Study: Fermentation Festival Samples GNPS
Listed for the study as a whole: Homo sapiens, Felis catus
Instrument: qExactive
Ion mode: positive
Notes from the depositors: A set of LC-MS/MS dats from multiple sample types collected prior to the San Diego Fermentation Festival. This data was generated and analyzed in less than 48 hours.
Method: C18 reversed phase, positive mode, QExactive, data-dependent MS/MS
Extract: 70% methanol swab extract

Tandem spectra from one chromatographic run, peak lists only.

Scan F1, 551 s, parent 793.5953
109.1015; I=20
173.1168; I=7
195.0991; I=18
387.7989; I=5
402.3385; I=5
449.1324; I=5
482.7093; I=5
491.3712; I=8
513.3538; I=60
599.5055; I=10
621.4825; I=9
749.3578; I=5
793.5953; I=100

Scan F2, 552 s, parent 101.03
101.0349; I=66
101.0713; I=100
101.0792; I=18
101.1077; I=47

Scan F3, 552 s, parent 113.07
113.0602; I=14
113.0712; I=56
113.0838; I=9
113.0904; I=73
113.1074; I=100

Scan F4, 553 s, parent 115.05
115.0505; I=72
115.0755; I=33
115.0867; I=34
115.0949; I=100
115.1231; I=19

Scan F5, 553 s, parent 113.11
113.0597; I=11
113.0714; I=59
113.0904; I=85
113.1075; I=100

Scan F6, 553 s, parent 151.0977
105.0701; I=2
107.0858; I=9
109.0649; I=3
109.0762; I=8
109.1015; I=3
110.0715; I=49
111.0793; I=71
123.0798; I=2
124.0870; I=14
133.1009; I=2
134.0712; I=11
151.0976; I=100

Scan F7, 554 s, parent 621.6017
211.0935; I=7
281.2950; I=37
282.2786; I=100
299.3048; I=36

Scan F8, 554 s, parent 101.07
101.0348; I=70
101.0713; I=100
101.0792; I=14
101.1077; I=43

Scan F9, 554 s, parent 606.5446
107.0857; I=15
109.1014; I=42
111.1170; I=16
121.1012; I=28
123.1169; I=29
133.1010; I=30
135.1168; I=27
137.1323; I=18
147.1165; I=27
149.1325; I=34
161.1326; I=36
163.1479; I=28
165.1637; I=14
175.1478; I=30
179.1790; I=15
189.1638; I=21
245.2260; I=100
263.2365; I=61

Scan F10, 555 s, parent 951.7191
109.1019; I=2
110.9455; I=2
353.2290; I=48
393.2597; I=2
428.8550; I=2
587.0685; I=2
655.4885; I=7
671.4847; I=77
671.5933; I=3
713.8730; I=3
951.7236; I=100

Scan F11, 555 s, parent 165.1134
107.0603; I=8
110.0714; I=2
111.0794; I=6
111.0918; I=12
119.0855; I=4
122.0713; I=16
123.0666; I=8
123.0797; I=2
123.0918; I=11
123.1171; I=2
124.0507; I=2
124.0870; I=59
125.0947; I=10
136.0866; I=4
137.0964; I=4
138.1024; I=8
148.0867; I=35
165.1135; I=100

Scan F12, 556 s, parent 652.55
107.0859; I=9
109.1015; I=38
121.1011; I=16
123.1170; I=25
133.1012; I=10
135.1166; I=11
137.1325; I=10
147.1164; I=9
149.1326; I=11
161.1318; I=5
163.1481; I=4
175.1479; I=8
239.2366; I=20
245.2256; I=11
263.2357; I=17
355.2837; I=91
379.2838; I=100
575.5017; I=15

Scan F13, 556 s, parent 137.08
109.0648; I=4
109.1017; I=2
110.0714; I=25
120.0563; I=3
137.0820; I=100

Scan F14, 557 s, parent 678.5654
107.0859; I=15
109.1014; I=32
121.1014; I=22
123.1168; I=18
135.1168; I=18
149.1324; I=12
161.1332; I=10
263.2365; I=17
265.2520; I=25
282.3150; I=14
379.2837; I=80
381.2991; I=100
482.5289; I=72
510.5605; I=11
520.5801; I=43
524.5749; I=57
538.5893; I=11
601.5184; I=18

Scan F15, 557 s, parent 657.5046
109.1012; I=29
355.2826; I=37
379.2832; I=95
401.2640; I=38
406.2984; I=26
430.3334; I=22
526.9379; I=24
545.9429; I=24
575.4993; I=100
597.4764; I=38
612.8887; I=24

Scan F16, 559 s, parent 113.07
113.0600; I=12
113.0713; I=57
113.0837; I=12
113.0905; I=76
113.1075; I=100

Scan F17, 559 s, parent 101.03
101.0349; I=61
101.0713; I=100
101.0792; I=18
101.1077; I=38

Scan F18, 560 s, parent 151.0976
105.0702; I=2
107.0605; I=2
107.0858; I=13
109.0648; I=3
109.0763; I=8
109.1014; I=3
110.0715; I=51
111.0793; I=71
123.0799; I=2
124.0870; I=13
133.1011; I=2
134.0712; I=10
151.0976; I=100

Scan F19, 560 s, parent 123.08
108.0558; I=3
123.0795; I=100

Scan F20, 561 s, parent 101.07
101.0349; I=73
101.0712; I=100
101.0792; I=21
101.1076; I=43

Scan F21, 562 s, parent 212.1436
119.0602; I=5
120.0808; I=25
181.1013; I=28
212.1427; I=100

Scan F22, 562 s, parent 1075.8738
171.0137; I=20
197.0117; I=24
213.0062; I=31
214.9855; I=31
229.0009; I=100
232.9962; I=18
239.1116; I=8
240.9858; I=8
247.0121; I=30
254.9631; I=8
267.0901; I=19
281.1045; I=21
283.0844; I=9
297.0999; I=10
325.0760; I=10
435.2767; I=7
601.4854; I=53
769.6694; I=21

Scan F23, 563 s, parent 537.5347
281.2946; I=22
282.2787; I=100
299.3052; I=13

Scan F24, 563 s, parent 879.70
301.2132; I=10
303.2278; I=5
319.2244; I=9
321.2395; I=30
579.4398; I=1
581.4536; I=53
583.4677; I=12
597.4503; I=3
599.4634; I=50
601.4798; I=27
879.7029; I=100

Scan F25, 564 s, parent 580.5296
109.1014; I=19
121.1011; I=6
123.0805; I=4
123.1169; I=16
172.8466; I=4
191.8764; I=5
263.2346; I=6
282.2784; I=21
283.2624; I=100
307.2624; I=10
311.2939; I=25
335.2944; I=91
516.1299; I=5

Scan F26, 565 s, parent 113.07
101.1153; I=4
113.0713; I=100

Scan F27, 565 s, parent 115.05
115.0503; I=78
115.0870; I=40
115.0949; I=100
115.1233; I=14

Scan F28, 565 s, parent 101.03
101.0349; I=66
101.0612; I=13
101.0713; I=100
101.0792; I=22
101.1076; I=36

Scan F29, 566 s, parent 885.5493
473.1955; I=2
519.2410; I=5
533.2156; I=3
546.2262; I=3
547.2333; I=100
579.2590; I=18
606.2468; I=24
607.2543; I=60
857.5552; I=6

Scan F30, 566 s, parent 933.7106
117.0911; I=1
301.2126; I=1
317.2094; I=2
319.2235; I=21
335.2200; I=6
637.4796; I=64
653.4738; I=52
755.6987; I=1
933.7135; I=100

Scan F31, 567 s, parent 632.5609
107.0861; I=8
109.1014; I=13
119.0860; I=2
121.1012; I=16
123.1170; I=6
133.1010; I=6
135.1165; I=13
137.1324; I=5
149.1323; I=6
161.1323; I=4
163.1476; I=2
175.1480; I=3
261.2212; I=5
263.2357; I=6
265.2526; I=5
333.2785; I=47
335.2940; I=100
337.3094; I=52

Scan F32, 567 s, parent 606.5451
107.0858; I=6
109.1015; I=12
121.1015; I=9
123.1171; I=5
135.1168; I=8
149.1324; I=5
239.2366; I=4
257.2469; I=5
261.2206; I=6
309.2782; I=2
311.2940; I=100
333.2783; I=71

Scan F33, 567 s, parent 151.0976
107.0605; I=2
107.0858; I=11
109.0649; I=2
109.0762; I=7
109.1013; I=3
110.0715; I=46
111.0793; I=70
124.0870; I=12
133.1008; I=2
134.0712; I=10
151.0976; I=100

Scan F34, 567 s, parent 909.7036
121.1010; I=2
123.1179; I=2
145.1012; I=1
149.1324; I=1
188.8026; I=1
261.2220; I=2
301.2136; I=3
305.2675; I=1
319.2253; I=11
320.9009; I=1
553.2213; I=5
554.2237; I=16
555.2305; I=12
573.4792; I=2
613.4798; I=57
653.4730; I=43
712.5404; I=2
909.7130; I=100

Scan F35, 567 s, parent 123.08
123.0665; I=13
123.0794; I=100
123.0917; I=76
123.1168; I=12

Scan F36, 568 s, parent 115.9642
115.9642; I=4
116.0709; I=31
116.1072; I=19
116.1435; I=100

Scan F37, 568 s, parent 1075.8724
171.0138; I=22
197.0114; I=27
213.0060; I=29
214.9855; I=31
229.0014; I=100
232.9961; I=9
240.9827; I=10
247.0115; I=33
254.9624; I=15
254.9980; I=10
267.0900; I=15
281.1056; I=26
283.0837; I=10
297.1008; I=8
325.0774; I=21
435.2773; I=7
601.4852; I=52
769.6705; I=21

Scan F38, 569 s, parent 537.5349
281.2945; I=23
282.2787; I=100
299.3052; I=13

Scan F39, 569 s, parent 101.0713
101.0349; I=72
101.0713; I=100
101.0794; I=24
101.1078; I=32

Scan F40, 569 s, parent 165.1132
107.0607; I=13
109.0765; I=4
110.0713; I=3
111.0794; I=3
111.0917; I=13
119.0859; I=6
122.0714; I=21
123.0670; I=12
123.0797; I=3
123.0918; I=14
124.0870; I=62
125.0947; I=12
137.0597; I=2
137.0961; I=6
138.1026; I=9
147.0805; I=2
148.0867; I=40
165.1134; I=100

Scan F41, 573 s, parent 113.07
113.0344; I=2
113.0598; I=12
113.0713; I=67
113.0839; I=12
113.0905; I=85
113.1075; I=100

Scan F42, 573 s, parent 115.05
115.0502; I=69
115.0756; I=29
115.0870; I=39
115.0949; I=100
115.1231; I=17

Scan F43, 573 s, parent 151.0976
105.0703; I=3
107.0858; I=12
109.0650; I=3
109.0763; I=9
109.1014; I=4
110.0716; I=45
111.0794; I=70
123.0798; I=2
124.0871; I=14
133.1015; I=3
134.0712; I=11
151.0978; I=100

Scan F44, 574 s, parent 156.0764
110.0715; I=100
111.0919; I=3
112.0863; I=2
114.0665; I=17
115.0507; I=2
115.1061; I=2
138.0661; I=4
139.0738; I=31
139.1236; I=2
156.0794; I=13

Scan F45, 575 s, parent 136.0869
107.0609; I=2
109.0111; I=2
109.0762; I=31
119.0605; I=8
121.0639; I=1
136.0868; I=100

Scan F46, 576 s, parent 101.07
101.0349; I=62
101.0713; I=100
101.0792; I=19
101.1077; I=33

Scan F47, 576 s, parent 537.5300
105.0700; I=3
109.1015; I=2
119.0856; I=4
121.1014; I=3
133.1010; I=2
145.1010; I=2
171.1163; I=2
177.1630; I=2
281.2947; I=21
282.2786; I=100
299.3050; I=13

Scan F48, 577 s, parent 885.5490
519.2437; I=5
546.2189; I=5
547.2333; I=100
579.2564; I=15
606.2465; I=18
607.2536; I=54

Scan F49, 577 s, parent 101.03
101.0349; I=71
101.0713; I=100
101.0792; I=19
101.1077; I=36

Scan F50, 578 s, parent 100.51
100.0396; I=3
100.0510; I=10
100.0760; I=100
100.1123; I=5

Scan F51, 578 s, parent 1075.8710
171.0138; I=26
197.0116; I=22
198.9917; I=7
213.0065; I=35
214.9850; I=34
229.0012; I=100
232.9962; I=15
247.0116; I=23
254.9993; I=8
267.0889; I=9
281.1040; I=21
297.0998; I=21
325.0766; I=19
339.0924; I=16
433.2995; I=7
435.2771; I=7
601.4864; I=53
769.6684; I=22

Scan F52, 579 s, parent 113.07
103.9373; I=4
107.0182; I=3
113.0713; I=100

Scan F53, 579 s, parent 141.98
100.0509; I=100
100.0872; I=15
100.9570; I=10
101.0710; I=3
111.0921; I=4
112.0872; I=5
113.9639; I=14
118.9675; I=59
125.1076; I=10
131.9743; I=2

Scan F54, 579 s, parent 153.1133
101.0109; I=2
109.0766; I=3
110.0716; I=10
111.0801; I=4
111.0919; I=20
112.0359; I=2
112.0871; I=100
117.9595; I=3
135.1167; I=2
136.0869; I=27
153.1133; I=49

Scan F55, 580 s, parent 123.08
108.0553; I=2
123.0794; I=100

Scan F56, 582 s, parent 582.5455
105.0702; I=14
107.0859; I=18
109.1014; I=47
119.0858; I=23
121.1011; I=28
123.1166; I=23
125.0963; I=15
133.1009; I=34
135.1165; I=25
147.1169; I=34
149.1325; I=39
161.1325; I=31
163.1480; I=32
175.1483; I=33
179.1794; I=14
189.1635; I=16
245.2263; I=100
263.2361; I=54

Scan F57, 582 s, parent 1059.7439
505.3150; I=5
779.5044; I=15
781.5214; I=85
1059.7450; I=100

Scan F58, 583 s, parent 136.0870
107.0607; I=1
107.0851; I=1
108.0889; I=1
109.0109; I=2
109.0762; I=29
119.0604; I=6
121.0641; I=1
131.1116; I=1
136.0868; I=100

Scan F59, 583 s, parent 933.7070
109.1018; I=3
335.2185; I=59
335.2555; I=3
568.8603; I=2
599.5022; I=4
610.6655; I=2
621.4955; I=2
653.4734; I=85
746.1202; I=2
933.7141; I=100

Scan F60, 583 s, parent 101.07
101.0348; I=66
101.0713; I=100
101.0792; I=13
101.1076; I=36
